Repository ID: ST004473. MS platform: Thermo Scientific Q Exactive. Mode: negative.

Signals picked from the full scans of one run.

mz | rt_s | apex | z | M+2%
264.009 | 213 | 1.5e5 | - | -
82.030 | 213 | 1.1e5 | - | -
91.030 | 213 | 1.1e5 | - | -
92.025 | 213 | 7.3e4 | - | -
107.036 | 213 | 6.7e4 | - | -
134.036 | 213 | 5.8e4 | - | -
123.056 | 213 | 5.7e4 | - | -
124.052 | 213 | 5.7e4 | - | -
96.009 | 213 | 5.5e4 | - | -
120.057 | 213 | 4.7e4 | - | -
297.104 | 213 | 4.0e4 | - | -
120.046 | 214 | 7.5e4 | - | -
316.880 | 214 | 4.9e4 | - | -
397.333 | 214 | 4.4e4 | - | -
415.305 | 214 | 3.6e4 | - | -
383.317 | 214 | 3.3e4 | - | -
255.102 | 214 | 1.4e5 | 1 | -
239.202 | 214 | 1.1e5 | - | -
137.987 | 214 | 6.5e4 | - | -
369.301 | 214 | 3.9e4 | - | -
87.003 | 214 | 3.3e4 | - | -
257.240 | 215 | 1.6e5 | - | -
211.036 | 215 | 7.2e4 | - | -
136.892 | 215 | 1.9e5 | - | -
135.895 | 215 | 6.4e4 | - | -
309.280 | 215 | 3.9e4 | - | -
406.168 | 216 | 6.4e4 | - | -
236.106 | 217 | 7.6e4 | - | -
96.922 | 217 | 4.9e4 | - | -
132.900 | 217 | 3.6e4 | - | -
225.186 | 218 | 1.1e5 | 1 | -
181.018 | 218 | 7.6e4 | - | -
221.155 | 219 | 6.6e4 | - | -
87.003 | 219 | 3.7e4 | - | -
183.066 | 220 | 9.6e4 | - | -
314.130 | 220 | 9.0e4 | - | -
74.025 | 220 | 4.7e4 | - | -
139.077 | 220 | 3.7e4 | - | -
118.030 | 221 | 1.2e5 | - | -
96.960 | 223 | 1.5e5 | - | -
255.364 | 223 | 8.0e4 | - | -
95.010 | 223 | 5.9e4 | - | -
143.991 | 224 | 7.0e4 | - | -
179.035 | 226 | 1.0e5 | - | -
87.003 | 226 | 4.3e4 | - | -
181.077 | 227 | 9.1e4 | - | -
459.327 | 227 | 4.1e4 | - | -
341.270 | 227 | 3.7e4 | - | -
380.906 | 227 | 3.3e4 | - | -
213.186 | 227 | 1.8e5 | - | -
249.052 | 228 | 1.8e5 | 1 | -
401.088 | 228 | 1.0e5 | 1 | -
339.928 | 228 | 7.8e4 | - | -
683.584 | 228 | 5.4e4 | 1 | -
255.104 | 229 | 5.9e4 | - | -
153.031 | 229 | 5.5e4 | - | -
94.951 | 229 | 4.7e4 | - | -
158.125 | 229 | 3.7e5 | 1 | -
255.365 | 229 | 5.4e4 | - | -
95.011 | 229 | 4.5e4 | - | -
145.087 | 230 | 6.6e4 | - | -
213.015 | 230 | 7.8e4 | - | -
357.938 | 230 | 5.8e4 | - | -
205.160 | 231 | 1.1e5 | - | -
214.109 | 231 | 7.6e4 | - | -
197.097 | 231 | 4.9e4 | - | -
160.060 | 231 | 3.6e4 | - | -
157.998 | 232 | 3.5e5 | - | -
419.329 | 232 | 4.1e4 | - | -
297.244 | 232 | 2.7e5 | 1 | -
165.041 | 232 | 1.5e5 | - | -
239.060 | 232 | 1.4e5 | - | -
241.073 | 232 | 1.2e5 | - | -
187.098 | 232 | 9.4e4 | - | -
183.005 | 232 | 7.9e4 | - | -
257.240 | 232 | 6.8e4 | - | -
182.046 | 232 | 6.7e4 | - | -
282.074 | 232 | 4.7e4 | - | -
132.082 | 232 | 4.5e4 | - | -
145.051 | 232 | 4.2e4 | - | -
203.083 | 232 | 4.0e4 | - | -
87.003 | 232 | 3.8e4 | - | -
403.307 | 232 | 3.3e4 | - | -
162.056 | 233 | 2.3e5 | - | -
200.174 | 233 | 1.4e5 | - | -
149.010 | 233 | 3.6e4 | - | -
167.035 | 234 | 4.2e4 | - | -
248.974 | 235 | 2.1e5 | - | -
121.944 | 235 | 1.4e5 | - | -
313.079 | 235 | 5.5e4 | - | -
397.352 | 235 | 4.5e4 | - | -
105.046 | 235 | 4.5e4 | - | -
133.077 | 235 | 4.0e4 | - | -
395.390 | 235 | 3.9e4 | - | -
119.947 | 236 | 4.0e5 | - | -
186.104 | 236 | 1.5e5 | - | -
136.017 | 236 | 4.4e4 | - | -
158.956 | 237 | 7.6e4 | - | -
160.954 | 237 | 6.8e4 | - | -
118.005 | 237 | 4.7e4 | - | -
